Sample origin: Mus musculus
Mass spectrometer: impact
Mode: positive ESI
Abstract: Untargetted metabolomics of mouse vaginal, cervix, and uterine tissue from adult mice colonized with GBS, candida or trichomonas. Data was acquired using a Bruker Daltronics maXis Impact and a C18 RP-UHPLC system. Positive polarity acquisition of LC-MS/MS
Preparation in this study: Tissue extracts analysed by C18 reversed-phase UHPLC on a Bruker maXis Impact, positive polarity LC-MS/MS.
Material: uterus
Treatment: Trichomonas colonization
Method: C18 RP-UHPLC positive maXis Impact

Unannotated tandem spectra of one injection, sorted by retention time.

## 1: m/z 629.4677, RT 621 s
m/z | 90.9728 | 158.9634 | 226.9482 | 283.2571 | 311.2889 | 313.2697 | 317.2031 | 318.2011 | 373.2305 | 374.2296 | 558.4765 | 559.4890 | 585.5247 | 626.5605 | 627.5359 | 629.4669
rel. int. | 237 | 264 | 599 | 484 | 279 | 341 | 1783 | 231 | 1425 | 406 | 279 | 255 | 371 | 513 | 237 | 10000

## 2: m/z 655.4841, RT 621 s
m/z | 216.9199 | 226.9482 | 255.2273 | 269.2434 | 283.2587 | 284.2654 | 297.2723 | 298.2779 | 311.2894 | 312.2951 | 317.2007 | 373.2318 | 653.4286 | 653.7621 | 655.4827
rel. int. | 583 | 945 | 235 | 1098 | 2349 | 522 | 1891 | 506 | 1245 | 345 | 372 | 479 | 1699 | 1714 | 10000

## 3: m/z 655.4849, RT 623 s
m/z | 158.9625 | 216.9200 | 226.9499 | 269.2451 | 283.2569 | 284.2644 | 297.2374 | 297.2732 | 311.2918 | 312.2932 | 317.2039 | 319.2130 | 339.2837 | 373.2282 | 374.2310 | 653.4354 | 653.7670 | 655.4845
rel. int. | 200 | 230 | 396 | 728 | 1718 | 500 | 221 | 1020 | 541 | 364 | 1624 | 205 | 237 | 670 | 235 | 674 | 421 | 10000

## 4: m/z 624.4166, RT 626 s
m/z | 216.9190 | 226.9480 | 393.9643 | 413.9706 | 415.9703 | 455.9809 | 475.9874 | 477.9848 | 539.9973 | 541.0030 | 558.0081 | 621.9177 | 622.0209 | 624.4180
rel. int. | 155 | 174 | 190 | 129 | 134 | 179 | 239 | 330 | 1047 | 126 | 342 | 260 | 10000 | 472

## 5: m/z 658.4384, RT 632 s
m/z | 158.9627 | 216.9190 | 226.9477 | 283.2542 | 284.2667 | 297.2714 | 655.4036 | 655.4834 | 656.4849 | 658.4407
rel. int. | 812 | 1144 | 2181 | 1045 | 614 | 960 | 565 | 4265 | 2245 | 10000

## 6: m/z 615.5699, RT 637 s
m/z | 90.9774 | 107.9666 | 158.9631 | 216.9206 | 226.9452 | 243.9387 | 613.5061 | 615.5768
rel. int. | 580 | 387 | 1254 | 416 | 773 | 401 | 515 | 10000

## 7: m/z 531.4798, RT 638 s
m/z | 90.9775 | 129.9885 | 158.9618 | 226.9460 | 531.4807
rel. int. | 2725 | 501 | 4504 | 2444 | 10000

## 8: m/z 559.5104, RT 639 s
m/z | 90.9766 | 129.9873 | 158.9627 | 216.9191 | 218.9144 | 226.9476 | 557.4866 | 559.5123
rel. int. | 429 | 333 | 1376 | 1482 | 520 | 1091 | 300 | 10000

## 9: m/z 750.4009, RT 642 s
m/z | 129.9855 | 158.9639 | 216.9214 | 226.9482 | 243.9382 | 361.2662 | 605.5530 | 606.5454 | 693.3364 | 709.3741 | 710.3766 | 711.2665 | 711.3726 | 712.3761 | 713.3787 | 713.9986 | 748.5117
rel. int. | 125 | 187 | 132 | 474 | 137 | 532 | 155 | 144 | 195 | 10000 | 5332 | 201 | 5635 | 1990 | 255 | 116 | 146

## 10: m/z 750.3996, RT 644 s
m/z | 158.9632 | 226.9478 | 243.9369 | 361.2672 | 693.3454 | 709.3734 | 710.3777 | 711.3742 | 712.3772 | 713.3791 | 750.4020
rel. int. | 100 | 193 | 133 | 109 | 138 | 10000 | 4539 | 4673 | 1696 | 410 | 121

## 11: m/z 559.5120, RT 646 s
m/z | 80.9497 | 90.9771 | 158.9605 | 216.9193 | 226.9477 | 557.4272 | 557.4943 | 559.5119
rel. int. | 309 | 554 | 993 | 1127 | 1533 | 252 | 228 | 10000

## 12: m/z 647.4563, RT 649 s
m/z | 90.9768 | 117.0882 | 129.9870 | 158.9614 | 189.1620 | 226.9490 | 291.1089 | 347.1737 | 441.2861 | 629.1030 | 644.0962 | 647.4487
rel. int. | 497 | 456 | 568 | 586 | 474 | 1664 | 835 | 1456 | 1184 | 521 | 953 | 10000

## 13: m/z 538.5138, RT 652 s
m/z | 90.9767 | 129.9852 | 158.9644 | 197.9729 | 200.9506 | 226.9493 | 252.2655 | 253.2700 | 256.2611 | 264.2647 | 265.2688 | 265.9570 | 266.2739 | 282.2742 | 283.2804 | 299.3058 | 502.4978 | 520.5026
rel. int. | 231 | 779 | 196 | 188 | 206 | 188 | 1143 | 226 | 148 | 10000 | 2008 | 424 | 229 | 1893 | 424 | 122 | 108 | 335

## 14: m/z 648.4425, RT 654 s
m/z | 158.9613 | 200.9494 | 226.9496 | 243.9409 | 283.2617 | 347.1715 | 441.2853 | 648.4429
rel. int. | 1031 | 619 | 2125 | 968 | 441 | 579 | 899 | 10000

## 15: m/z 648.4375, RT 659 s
m/z | 90.9778 | 129.9876 | 158.9648 | 226.9469 | 243.9367 | 265.9638 | 645.4338 | 645.6711 | 648.4365
rel. int. | 235 | 369 | 494 | 773 | 404 | 590 | 262 | 273 | 10000

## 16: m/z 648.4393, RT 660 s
m/z | 90.9765 | 129.9869 | 158.9631 | 200.9482 | 226.9473 | 239.9592 | 243.9373 | 645.7204 | 646.4142 | 648.4379
rel. int. | 285 | 414 | 786 | 289 | 1322 | 253 | 452 | 327 | 285 | 10000

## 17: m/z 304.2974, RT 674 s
m/z | 80.0512 | 91.0526 | 129.9858 | 304.2962
rel. int. | 1949 | 511 | 743 | 10000

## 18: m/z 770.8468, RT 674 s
m/z | 90.9774 | 120.9648 | 129.9878 | 158.9620 | 164.0067 | 226.9491 | 227.9504 | 265.9572 | 294.9351 | 362.9221 | 363.9247 | 430.9094 | 626.5167 | 629.4833 | 727.4655 | 728.4703
rel. int. | 438 | 306 | 493 | 2416 | 538 | 10000 | 354 | 1031 | 814 | 2454 | 298 | 1437 | 339 | 291 | 427 | 328

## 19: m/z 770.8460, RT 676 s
m/z | 90.9774 | 129.9886 | 158.9618 | 164.0095 | 184.0700 | 226.9488 | 227.9533 | 265.9601 | 294.9348 | 362.9189 | 430.9107 | 498.9015 | 626.5153 | 727.4692
rel. int. | 358 | 367 | 1615 | 390 | 257 | 10000 | 393 | 1378 | 1229 | 1704 | 1108 | 402 | 383 | 649

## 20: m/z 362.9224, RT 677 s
m/z | 90.9773 | 129.9871 | 158.9622 | 226.9484
rel. int. | 10000 | 352 | 7412 | 3384

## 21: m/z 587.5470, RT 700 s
m/z | 129.9869 | 158.9616 | 199.1653 | 216.9216 | 226.9504 | 227.2001 | 228.2010 | 255.2283 | 256.2343 | 283.2596 | 311.2928 | 312.2969 | 584.5190 | 585.5275 | 587.5475
rel. int. | 246 | 467 | 221 | 289 | 498 | 574 | 232 | 1666 | 586 | 832 | 704 | 320 | 407 | 407 | 10000

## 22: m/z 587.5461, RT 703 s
m/z | 158.9627 | 199.1705 | 216.9215 | 226.9511 | 255.2288 | 256.2333 | 283.2584 | 311.2959 | 584.5170 | 585.4080 | 585.5282 | 587.5471
rel. int. | 600 | 647 | 222 | 641 | 1262 | 542 | 313 | 504 | 243 | 237 | 451 | 10000

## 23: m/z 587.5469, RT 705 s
m/z | 158.9619 | 199.1687 | 226.9469 | 255.2286 | 256.2332 | 283.2694 | 311.2930 | 584.5156 | 585.5205 | 587.5475
rel. int. | 343 | 368 | 215 | 1093 | 555 | 215 | 622 | 345 | 256 | 10000

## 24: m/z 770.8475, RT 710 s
m/z | 90.9771 | 158.9626 | 164.0074 | 226.9497 | 227.9506 | 265.9602 | 294.9359 | 304.9736 | 362.9225 | 430.9109 | 498.8980
rel. int. | 596 | 1832 | 175 | 10000 | 431 | 994 | 793 | 179 | 2471 | 829 | 224

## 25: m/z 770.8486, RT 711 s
m/z | 90.9779 | 129.9859 | 158.9631 | 197.9760 | 226.9500 | 227.9545 | 265.9592 | 294.9346 | 362.9237 | 363.9304 | 430.9106 | 498.9004
rel. int. | 527 | 240 | 1954 | 180 | 10000 | 194 | 993 | 677 | 2605 | 202 | 1060 | 226

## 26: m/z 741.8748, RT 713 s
m/z | 129.9863 | 158.9626 | 197.9725 | 226.9500 | 227.9555 | 265.9614 | 294.9366 | 333.9523 | 362.9186 | 401.9337 | 469.9200 | 599.5060 | 721.1513
rel. int. | 2064 | 1649 | 690 | 8115 | 456 | 10000 | 901 | 602 | 854 | 1819 | 754 | 684 | 474

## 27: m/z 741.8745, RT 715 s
m/z | 90.9781 | 129.9862 | 158.9625 | 197.9704 | 200.9520 | 226.9496 | 265.9615 | 266.9615 | 333.9496 | 362.9247 | 401.9321 | 430.9217 | 469.9191 | 599.4990 | 721.1603
rel. int. | 586 | 2205 | 1287 | 550 | 610 | 6382 | 10000 | 616 | 743 | 900 | 1359 | 652 | 471 | 954 | 580

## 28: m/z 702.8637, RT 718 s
m/z | 90.9774 | 129.9873 | 158.9637 | 197.9697 | 226.9501 | 227.9539 | 265.9609 | 294.9377 | 362.9256 | 363.9252 | 430.9172
rel. int. | 876 | 422 | 2507 | 126 | 10000 | 513 | 690 | 836 | 1738 | 183 | 582

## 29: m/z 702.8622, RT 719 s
m/z | 90.9782 | 129.9872 | 158.9635 | 197.9731 | 226.9504 | 227.9522 | 265.9613 | 294.9368 | 339.2921 | 362.9234 | 430.9143
rel. int. | 838 | 551 | 2312 | 165 | 10000 | 690 | 345 | 790 | 193 | 1598 | 844

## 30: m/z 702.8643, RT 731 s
m/z | 90.9771 | 158.9636 | 184.0737 | 226.9501 | 227.9539 | 228.9551 | 294.9371 | 362.9254 | 363.9292 | 430.9109
rel. int. | 565 | 2266 | 104 | 10000 | 424 | 215 | 638 | 1807 | 176 | 911

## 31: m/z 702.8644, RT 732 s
m/z | 90.9776 | 158.9634 | 184.0737 | 226.9503 | 227.9549 | 228.9538 | 294.9400 | 362.9259 | 430.9119
rel. int. | 695 | 2117 | 187 | 10000 | 417 | 110 | 609 | 1417 | 690
